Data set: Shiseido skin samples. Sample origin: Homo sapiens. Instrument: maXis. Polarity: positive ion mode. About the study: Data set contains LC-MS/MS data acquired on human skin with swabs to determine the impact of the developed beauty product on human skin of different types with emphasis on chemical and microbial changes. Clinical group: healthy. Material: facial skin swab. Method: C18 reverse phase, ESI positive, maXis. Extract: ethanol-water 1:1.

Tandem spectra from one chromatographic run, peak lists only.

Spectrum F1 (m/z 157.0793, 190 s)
Product m/z  Relative intensity
95.085  10
97.954  10
102.971  8
120.979  8
126.040  2
139.121  7
140.079  5
157.082  100

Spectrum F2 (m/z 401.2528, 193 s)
Product m/z  Relative intensity
89.059  75
133.085  100
177.110  51
232.124  49
265.169  21
321.122  24
381.194  28
384.236  40
392.745  24
395.227  63

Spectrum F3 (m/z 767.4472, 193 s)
Product m/z  Relative intensity
133.093  49
221.136  34
267.069  28
543.455  34
594.245  31
603.979  37
658.349  39
668.284  44
760.316  28
767.455  100

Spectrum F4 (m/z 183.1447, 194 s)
Product m/z  Relative intensity
87.105  4
100.076  19
113.962  4
156.138  95
157.140  10
159.968  5
183.148  100

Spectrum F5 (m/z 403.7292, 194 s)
Product m/z  Relative intensity
89.059  82
102.066  6
133.085  100
155.098  15
164.105  6
177.111  60
178.115  6
199.123  11
221.138  25
283.173  10

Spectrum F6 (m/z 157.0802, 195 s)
Product m/z  Relative intensity
95.084  10
97.957  12
102.096  14
124.976  14
125.033  2
131.001  8
133.974  14
157.081  100

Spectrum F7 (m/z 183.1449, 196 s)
Product m/z  Relative intensity
85.068  12
88.932  10
91.050  12
97.969  16
146.023  14
156.138  90
159.966  36
177.975  27
179.106  13
183.148  100

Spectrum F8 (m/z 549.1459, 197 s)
Product m/z  Relative intensity
305.163  37
349.183  100
393.203  66
423.770  53
441.031  40
450.230  38
461.246  47
479.241  41
517.297  37
526.988  39

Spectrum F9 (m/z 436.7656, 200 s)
Product m/z  Relative intensity
89.059  97
117.090  10
133.085  100
134.088  10
177.110  82
199.127  11
221.139  34
232.127  10
291.139  11
428.257  17

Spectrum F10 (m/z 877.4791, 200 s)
Product m/z  Relative intensity
89.062  97
238.952  73
292.114  75
318.083  100
425.776  70
477.205  68
478.834  72
630.254  85
708.722  83
726.614  69

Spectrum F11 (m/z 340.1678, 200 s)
Product m/z  Relative intensity
123.041  15
137.052  14
158.115  23
165.054  41
183.069  16
189.043  16
251.075  15
284.137  14
325.817  100
326.146  21

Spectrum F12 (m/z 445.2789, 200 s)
Product m/z  Relative intensity
89.058  68
160.062  76
165.054  79
166.086  90
239.144  71
259.093  73
283.182  72
320.823  100
414.274  68
440.275  69

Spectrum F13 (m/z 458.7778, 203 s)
Product m/z  Relative intensity
89.056  58
107.061  25
131.066  25
133.085  100
134.091  32
294.158  32
327.204  31
360.931  28
361.369  28
428.184  31

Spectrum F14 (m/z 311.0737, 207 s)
Product m/z  Relative intensity
108.044  15
155.070  10
156.011  88
156.077  100
157.017  15
157.079  12
173.061  9
218.024  37
230.073  11
245.102  25

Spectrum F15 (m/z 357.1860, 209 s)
Product m/z  Relative intensity
89.059  100
133.084  44
152.060  35
177.107  56
189.042  29
196.084  33
205.089  22
233.066  43
262.119  23
277.102  26

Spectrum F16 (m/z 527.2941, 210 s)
Product m/z  Relative intensity
89.060  54
133.085  100
177.111  55
178.114  10
188.100  11
210.115  13
221.136  14
232.128  14
254.140  19
283.171  10

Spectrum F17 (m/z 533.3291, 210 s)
Product m/z  Relative intensity
89.059  59
102.066  28
133.084  98
175.101  34
177.111  100
276.151  33
371.225  27
525.340  28
527.305  67
531.802  27

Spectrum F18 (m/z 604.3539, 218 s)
Product m/z  Relative intensity
89.058  66
133.085  67
175.096  21
177.110  100
221.136  62
239.145  20
265.164  27
283.173  23
327.208  18
486.110  15

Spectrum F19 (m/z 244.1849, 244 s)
Product m/z  Relative intensity
180.173  10
181.158  4
226.179  100
227.181  15

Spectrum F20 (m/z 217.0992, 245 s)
Product m/z  Relative intensity
125.108  7
157.041  3
158.147  6
213.040  9
217.100  100

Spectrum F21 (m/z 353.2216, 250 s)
Product m/z  Relative intensity
179.143  28
212.116  52
233.093  45
297.196  55
304.087  100
309.128  25
311.875  56
317.174  20
317.227  35
351.210  64

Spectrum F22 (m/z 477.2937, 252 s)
Product m/z  Relative intensity
89.061  7
133.082  11
231.078  8
234.072  7
245.154  8
251.085  11
252.860  12
387.846  7
458.814  9
477.299  100

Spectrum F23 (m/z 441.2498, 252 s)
Product m/z  Relative intensity
89.060  100
103.073  49
133.084  48
154.096  22
168.107  23
177.113  21
218.904  26
268.159  24
320.874  25
375.211  21

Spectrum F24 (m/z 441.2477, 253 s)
Product m/z  Relative intensity
89.058  18
101.059  20
103.075  49
117.092  25
147.100  16
209.131  13
284.130  15
317.151  16
438.257  15
441.250  100

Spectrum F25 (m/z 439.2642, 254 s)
Product m/z  Relative intensity
89.057  63
89.073  32
103.078  88
117.089  63
133.086  100
147.104  92
180.102  41
187.123  36
292.151  38
417.251  33

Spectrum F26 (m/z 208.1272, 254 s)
Product m/z  Relative intensity
84.954  85
93.034  80
169.077  60
189.001  61
194.982  100

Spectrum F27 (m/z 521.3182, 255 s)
Product m/z  Relative intensity
89.059  37
103.073  21
117.091  24
133.085  100
144.074  19
177.110  57
203.096  22
327.191  23
485.776  21
507.499  38

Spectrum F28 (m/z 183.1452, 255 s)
Product m/z  Relative intensity
82.066  12
99.033  13
111.120  26
131.974  10
138.127  60
141.953  9
156.145  20
165.138  27
172.968  12
183.148  100

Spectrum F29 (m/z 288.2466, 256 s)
Product m/z  Relative intensity
95.083  18
177.061  22
222.221  18
233.906  22
252.235  100
253.229  18
258.097  21
271.261  24
277.026  24
279.944  26

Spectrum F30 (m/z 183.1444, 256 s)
Product m/z  Relative intensity
97.967  24
109.097  28
111.115  77
124.975  37
133.986  24
138.127  29
159.967  40
162.004  25
165.139  58
183.145  100

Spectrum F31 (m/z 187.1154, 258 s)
Product m/z  Relative intensity
95.083  12
109.101  57
127.109  100
130.130  16
134.010  86
151.978  58
169.000  78
171.100  66

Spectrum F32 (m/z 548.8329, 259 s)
Product m/z  Relative intensity
103.074  85
117.092  44
133.085  54
146.092  31
147.101  53
148.104  29
177.111  100
239.146  36
546.874  35
547.302  50

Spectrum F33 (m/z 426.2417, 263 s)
Product m/z  Relative intensity
89.060  21
103.075  100
147.096  27
177.115  12
187.114  12
200.130  11
253.155  14
337.992  11
423.744  38
424.261  23

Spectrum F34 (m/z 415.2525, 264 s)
Product m/z  Relative intensity
89.059  25
103.075  100
117.090  60
133.085  26
143.086  20
147.099  40
161.116  29
177.110  22
191.129  32
401.356  16

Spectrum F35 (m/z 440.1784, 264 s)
Product m/z  Relative intensity
103.074  34
158.996  32
186.989  74
205.000  34
232.996  59
251.006  41
293.017  47
367.016  55
431.183  100
431.684  70

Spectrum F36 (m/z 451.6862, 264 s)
Product m/z  Relative intensity
232.993  8
293.021  22
367.015  9
409.030  12
431.186  18
440.187  100
440.689  29
441.187  19
448.764  17
449.270  9

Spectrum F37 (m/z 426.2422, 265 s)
Product m/z  Relative intensity
89.060  44
103.076  100
117.095  45
118.093  36
147.103  65
161.111  55
165.098  34
177.110  42
307.163  46
393.073  34

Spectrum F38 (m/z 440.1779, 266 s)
Product m/z  Relative intensity
89.060  54
175.130  41
176.101  24
177.111  43
198.988  24
205.001  41
214.984  44
367.018  55
409.033  24
431.186  100

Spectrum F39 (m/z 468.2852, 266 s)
Product m/z  Relative intensity
89.063  17
103.075  100
117.091  94
133.085  57
147.101  37
148.104  18
177.110  23
191.129  21
202.119  17
267.182  18

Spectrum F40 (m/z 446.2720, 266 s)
Product m/z  Relative intensity
89.058  51
103.076  100
133.086  32
147.099  33
177.108  22
191.142  19
199.097  14
205.140  14
233.070  15
446.277  19

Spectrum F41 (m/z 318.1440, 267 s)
Product m/z  Relative intensity
161.026  14
191.035  29
200.045  42
201.005  9
219.018  18
237.023  10
255.039  9
279.038  14
290.116  13
318.148  100

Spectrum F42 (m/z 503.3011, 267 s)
Product m/z  Relative intensity
89.059  13
103.075  100
104.077  14
117.090  18
133.085  49
147.102  59
161.115  24
177.110  39
191.128  19
235.151  15

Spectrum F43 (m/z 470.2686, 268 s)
Product m/z  Relative intensity
103.074  100
111.079  51
131.104  46
133.088  50
134.084  39
147.100  61
161.124  57
359.201  41
467.271  63
468.351  41

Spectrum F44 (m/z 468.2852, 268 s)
Product m/z  Relative intensity
103.076  100
104.079  44
133.081  42
147.101  53
161.116  34
177.110  36
189.045  32
214.059  33
347.204  33
468.280  45

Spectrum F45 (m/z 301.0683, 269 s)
Product m/z  Relative intensity
134.087  49
191.173  48
212.920  61
237.869  53
255.039  46
272.099  77
281.153  58
283.170  100
288.013  49
299.178  33

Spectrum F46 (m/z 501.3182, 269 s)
Product m/z  Relative intensity
89.060  12
103.074  100
117.090  27
147.101  36
148.103  12
177.110  29
195.113  11
217.118  13
498.484  18
499.293  26

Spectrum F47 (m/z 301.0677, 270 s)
Product m/z  Relative intensity
177.107  65
195.910  75
238.064  65
239.932  68
248.938  64
257.099  82
275.089  79
283.065  65
284.177  100
299.191  65

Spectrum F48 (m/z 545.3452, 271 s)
Product m/z  Relative intensity
89.060  29
103.075  100
117.092  33
131.067  20
133.086  46
147.101  57
161.116  24
175.130  30
177.111  33
543.321  52

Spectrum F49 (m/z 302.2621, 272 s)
Product m/z  Relative intensity
135.118  5
236.236  11
248.239  4
264.228  8
266.245  100
267.251  14
284.257  17
302.265  13

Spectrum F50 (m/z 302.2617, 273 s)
Product m/z  Relative intensity
183.172  8
236.235  15
237.237  4
248.238  5
249.216  4
264.229  7
266.246  100
267.250  16
284.256  31
285.259  7

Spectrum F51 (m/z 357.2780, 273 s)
Product m/z  Relative intensity
97.100  56
102.055  76
129.058  59
143.116  67
156.020  59
298.241  72
310.912  57
318.167  98
331.217  100
339.892  64

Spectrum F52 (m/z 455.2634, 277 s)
Product m/z  Relative intensity
89.059  24
103.074  100
117.090  65
133.085  26
147.101  31
177.112  24
452.258  20
452.761  35
452.793  27
453.275  27

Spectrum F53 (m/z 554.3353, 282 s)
Product m/z  Relative intensity
89.059  33
103.074  100
117.088  93
133.083  45
147.101  63
161.114  34
177.112  25
191.127  13
221.138  22
223.148  15

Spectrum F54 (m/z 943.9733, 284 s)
Product m/z  Relative intensity
285.114  69
364.878  67
463.098  64
584.844  76
732.111  100
737.247  77
756.181  69
759.869  71
860.630  76
933.446  62

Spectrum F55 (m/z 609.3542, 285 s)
Product m/z  Relative intensity
103.075  8
117.089  19
177.113  12
359.880  8
461.116  8
513.290  8
582.240  8
606.884  8
607.384  35
609.358  100

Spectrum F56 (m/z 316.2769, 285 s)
Product m/z  Relative intensity
214.219  4
250.250  13
251.256  5
278.245  5
280.262  100
281.264  9
298.275  23
299.279  6

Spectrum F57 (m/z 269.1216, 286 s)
Product m/z  Relative intensity
151.116  8
203.917  9
227.088  9
228.083  7
233.151  100
234.154  29
252.962  7
254.932  9
257.110  8
265.012  8

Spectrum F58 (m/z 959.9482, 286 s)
Product m/z  Relative intensity
238.113  81
287.284  69
450.670  78
469.315  78
504.362  90
582.315  68
593.903  100
680.395  82
747.436  76
867.641  77

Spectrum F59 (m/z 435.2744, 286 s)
Product m/z  Relative intensity
132.099  61
133.085  79
147.109  65
173.117  68
209.129  65
247.800  62
285.353  76
368.876  100
375.199  59
408.453  60

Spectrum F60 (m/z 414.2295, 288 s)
Product m/z  Relative intensity
103.077  100
147.100  89
169.090  41
189.039  41
213.102  41
249.034  44
332.871  37
369.168  48
372.286  38
397.226  51

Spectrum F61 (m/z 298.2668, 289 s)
Product m/z  Relative intensity
91.057  8
123.118  8
138.130  8
235.197  8
239.107  8
250.249  7
251.255  8
259.986  8
280.263  100
281.263  25

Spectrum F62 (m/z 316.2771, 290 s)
Product m/z  Relative intensity
197.190  5
250.250  15
278.247  6
280.262  100
281.265  22
298.272  26

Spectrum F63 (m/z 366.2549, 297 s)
Product m/z  Relative intensity
95.087  19
156.070  21
170.082  9
202.106  9
210.108  10
224.124  8
281.206  8
348.253  100
349.262  27
350.272  10

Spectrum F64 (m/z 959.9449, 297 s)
Product m/z  Relative intensity
272.917  57
286.135  58
290.157  72
339.221  68
501.767  51
680.740  57
681.365  62
719.328  100
875.132  50
957.974  68

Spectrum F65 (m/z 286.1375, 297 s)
Product m/z  Relative intensity
95.110  12
133.065  9
171.036  11
201.055  78
226.210  10
230.936  11
246.075  13
268.139  9
268.941  11
286.141  100

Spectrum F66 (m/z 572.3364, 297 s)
Product m/z  Relative intensity
103.077  17
133.084  19
235.044  12
326.912  13
351.095  12
533.946  17
569.315  15
570.362  29
570.399  12
572.345  100

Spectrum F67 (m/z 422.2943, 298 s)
Product m/z  Relative intensity
200.998  31
212.137  47
234.915  29
268.163  29
282.224  53
283.225  100
294.204  27
317.900  34
358.878  38
371.215  27

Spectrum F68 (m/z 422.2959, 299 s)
Product m/z  Relative intensity
217.001  4
251.148  5
277.189  4
282.219  18
283.226  12
308.175  6
340.247  5
348.873  6
392.670  5
422.300  100

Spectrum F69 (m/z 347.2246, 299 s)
Product m/z  Relative intensity
212.933  8
232.941  7
239.089  8
275.899  5
287.197  100
288.203  22
313.211  11
339.033  6
345.208  11
347.229  65

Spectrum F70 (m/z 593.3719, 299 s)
Product m/z  Relative intensity
133.088  63
177.109  57
411.750  43
419.038  45
428.361  50
507.461  49
557.280  48
565.314  53
591.867  77
593.380  100

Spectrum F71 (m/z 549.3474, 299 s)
Product m/z  Relative intensity
147.065  76
176.139  100
177.116  72
320.709  72
331.169  79
361.260  75
396.769  83
457.317  73
469.748  92
490.467  72

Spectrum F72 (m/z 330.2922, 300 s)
Product m/z  Relative intensity
109.098  8
111.115  6
179.177  5
264.264  11
277.275  7
292.270  6
294.277  100
295.284  24
296.280  6
312.287  24

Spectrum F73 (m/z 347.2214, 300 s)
Product m/z  Relative intensity
123.116  8
165.099  7
229.195  6
259.066  7
287.197  100
288.202  9
294.267  7
298.884  6
298.924  10
345.190  7

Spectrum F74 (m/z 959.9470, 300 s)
Product m/z  Relative intensity
143.115  27
229.921  30
338.258  27
412.868  29
431.798  28
614.432  26
701.906  26
798.328  26
833.127  26
959.955  100

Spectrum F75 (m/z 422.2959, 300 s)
Product m/z  Relative intensity
103.075  100
160.106  60
161.116  70
203.057  85
283.176  53
305.141  52
349.148  54
382.859  62
386.766  60
419.781  56

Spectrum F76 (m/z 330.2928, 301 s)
Product m/z  Relative intensity
123.116  8
264.269  18
266.974  5
274.254  6
292.261  6
294.276  100
294.330  7
295.280  19
312.289  32
313.293  13

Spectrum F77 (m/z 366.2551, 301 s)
Product m/z  Relative intensity
114.057  8
170.087  8
174.132  8
212.126  8
305.043  7
318.379  11
348.253  100
349.221  7
349.254  32
350.272  10

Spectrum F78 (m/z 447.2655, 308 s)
Product m/z  Relative intensity
89.058  27
103.074  100
117.090  80
131.106  42
133.086  36
147.102  25
193.145  35
343.201  26
444.765  64
445.308  24

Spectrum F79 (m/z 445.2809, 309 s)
Product m/z  Relative intensity
89.058  25
93.068  26
103.075  60
117.091  100
131.106  53
147.103  48
177.113  23
187.108  24
247.082  26
391.227  31

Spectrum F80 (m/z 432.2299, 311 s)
Product m/z  Relative intensity
119.085  100
119.109  19
133.083  14
135.081  21
177.111  13
281.137  42
300.115  12
367.145  23
415.210  88
416.216  15

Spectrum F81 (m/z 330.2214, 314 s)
Product m/z  Relative intensity
102.056  8
130.048  44
131.053  11
148.059  100
149.067  5
183.178  11
214.140  5
308.911  6
312.217  4
313.264  4

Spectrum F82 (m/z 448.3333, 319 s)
Product m/z  Relative intensity
117.090  98
133.084  100
161.111  74
203.129  67
270.958  63
274.184  63
315.844  65
388.328  86
430.981  92
446.241  87

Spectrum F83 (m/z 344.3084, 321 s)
Product m/z  Relative intensity
225.218  8
242.243  10
278.285  19
288.261  7
306.279  16
308.293  100
309.293  25
313.016  9
326.307  19
329.890  7

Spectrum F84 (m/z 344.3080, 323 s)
Product m/z  Relative intensity
183.109  34
272.883  41
278.278  69
297.061  39
308.291  100
309.292  62
310.302  33
325.173  34
326.305  77
327.190  69

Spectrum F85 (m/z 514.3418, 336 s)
Product m/z  Relative intensity
89.060  36
103.075  100
117.091  67
131.108  18
133.086  58
147.102  81
177.110  18
221.137  21
249.168  24
511.313  36

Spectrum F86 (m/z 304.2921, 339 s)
Product m/z  Relative intensity
91.054  100
119.086  16
201.003  10
212.236  90
213.240  31
214.234  10
231.097  12
235.038  12
246.079  12
274.926  21

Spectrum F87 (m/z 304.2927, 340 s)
Product m/z  Relative intensity
91.054  82
161.120  5
183.106  10
191.020  5
212.236  100
213.236  21
237.134  7
246.985  6
250.864  6
285.278  6

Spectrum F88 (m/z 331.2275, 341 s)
Product m/z  Relative intensity
83.021  6
271.201  100
272.208  15
331.231  10

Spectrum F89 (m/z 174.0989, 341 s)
Product m/z  Relative intensity
81.958  98
122.074  81
135.010  100
148.085  75
161.019  25

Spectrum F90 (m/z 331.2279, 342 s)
Product m/z  Relative intensity
271.202  100
272.209  17
286.927  4

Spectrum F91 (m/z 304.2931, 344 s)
Product m/z  Relative intensity
91.055  27
114.055  15
211.064  13
212.236  100
213.237  10
241.109  14
257.146  10

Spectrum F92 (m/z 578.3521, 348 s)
Product m/z  Relative intensity
103.074  59
117.092  37
131.107  56
133.086  44
147.101  43
226.188  36
281.180  46
575.353  33
575.883  100
576.387  79

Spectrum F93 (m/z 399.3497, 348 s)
Product m/z  Relative intensity
296.293  100
297.295  19

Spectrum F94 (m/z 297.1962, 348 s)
Product m/z  Relative intensity
112.039  49
127.082  28
133.085  47
139.069  33
185.150  39
255.233  41
273.132  37
274.138  40
277.220  32
295.223  100

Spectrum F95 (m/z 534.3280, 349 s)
Product m/z  Relative intensity
103.076  90
117.088  100
131.107  36
161.115  97
177.107  37
216.135  32
249.169  38
363.284  43
531.323  66
531.831  73

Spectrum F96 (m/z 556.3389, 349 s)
Product m/z  Relative intensity
103.071  69
117.090  100
131.105  94
147.099  67
161.119  81
177.114  61
201.129  73
225.187  56
553.332  52
553.362  58

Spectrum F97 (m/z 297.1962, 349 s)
Product m/z  Relative intensity
217.017  18
230.926  21
237.180  18
251.242  15
273.154  14
279.240  14
291.128  23
295.162  18
295.221  23
297.199  100

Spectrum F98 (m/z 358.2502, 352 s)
Product m/z  Relative intensity
102.055  7
130.048  62
148.059  100
211.204  9
312.251  5
340.246  7

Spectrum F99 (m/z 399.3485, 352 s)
Product m/z  Relative intensity
296.293  100
297.294  14
399.352  13

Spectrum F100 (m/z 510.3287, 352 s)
Product m/z  Relative intensity
89.060  33
103.076  62
117.091  100
131.102  37
161.114  36
175.131  34
191.126  36
194.120  24
219.157  20
225.185  27

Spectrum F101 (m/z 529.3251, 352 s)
Product m/z  Relative intensity
103.074  6
117.089  11
131.103  6
134.086  5
143.102  4
245.153  6
321.222  5
429.295  5
507.492  5
529.332  100

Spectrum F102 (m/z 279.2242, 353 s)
Product m/z  Relative intensity
81.072  29
95.086  100
109.093  22
123.114  24
135.113  32
146.056  24
151.148  24
181.160  23
223.170  24
250.155  22

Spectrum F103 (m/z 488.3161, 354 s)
Product m/z  Relative intensity
103.076  47
117.091  100
131.107  57
161.119  38
203.061  40
205.141  67
348.968  44
476.299  40
485.305  41
486.293  99

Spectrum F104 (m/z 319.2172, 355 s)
Product m/z  Relative intensity
159.932  59
201.198  52
254.873  52
270.919  46
277.143  44
281.886  57
282.888  51
286.934  60
290.893  100
300.929  53

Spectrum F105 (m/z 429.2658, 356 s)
Product m/z  Relative intensity
103.073  8
121.039  17
193.064  16
227.121  10
274.139  8
287.154  9
329.232  8
338.884  9
411.262  100
412.267  29

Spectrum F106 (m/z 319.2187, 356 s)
Product m/z  Relative intensity
196.935  100
214.925  98
225.114  55
244.865  70
257.237  67
260.916  80
301.218  52
308.924  59
311.178  60
317.245  60

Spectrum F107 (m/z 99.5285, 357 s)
Product m/z  Relative intensity
79.017  37
79.034  28
88.024  100

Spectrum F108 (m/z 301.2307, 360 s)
Product m/z  Relative intensity
123.111  33
135.120  30
136.118  34
137.057  31
191.172  32
192.177  28
209.188  100
227.203  53
241.907  27
283.223  59

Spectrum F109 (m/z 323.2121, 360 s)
Product m/z  Relative intensity
113.050  20
175.112  9
207.040  17
217.073  17
252.081  10
277.092  16
287.198  44
295.108  12
307.882  13
323.215  100

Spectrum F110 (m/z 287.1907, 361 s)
Product m/z  Relative intensity
123.114  57
204.982  17
214.030  100
215.154  15
241.129  40
245.135  95
285.177  63

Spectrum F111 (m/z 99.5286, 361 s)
Product m/z  Relative intensity
79.018  33
88.023  100
88.077  8
88.121  15
97.029  42

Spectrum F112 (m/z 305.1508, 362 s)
Product m/z  Relative intensity
123.116  61
133.104  64
195.192  96
209.152  73
245.101  65
249.933  50
268.170  68
282.116  89
286.225  55
303.171  100

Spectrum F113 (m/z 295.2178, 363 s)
Product m/z  Relative intensity
131.034  67
158.958  54
177.041  50
179.145  67
229.107  64
241.074  55
271.725  55
273.132  100
277.219  80
279.224  60

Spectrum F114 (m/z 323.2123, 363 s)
Product m/z  Relative intensity
125.127  2
145.047  2
251.062  2
263.071  2
277.095  4
287.191  6
290.891  2
299.070  2
321.242  11
323.216  100

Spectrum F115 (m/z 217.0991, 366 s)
Product m/z  Relative intensity
100.901  16
174.975  54
188.970  71
194.104  71
207.128  100

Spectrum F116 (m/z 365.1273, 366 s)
Product m/z  Relative intensity
170.998  69
179.063  61
224.929  77
238.212  89
299.873  68
307.204  65
321.117  61
343.154  66
354.397  92
363.240  100

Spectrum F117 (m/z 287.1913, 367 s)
Product m/z  Relative intensity
76.040  100
95.085  96
104.068  75
113.068  68
219.139  75
220.931  65
226.214  67
249.230  73
258.113  55
269.158  58

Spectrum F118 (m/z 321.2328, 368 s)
Product m/z  Relative intensity
181.054  49
214.919  55
263.146  66
263.245  51
264.885  96
290.894  49
291.187  59
299.914  100
308.909  54
319.225  82
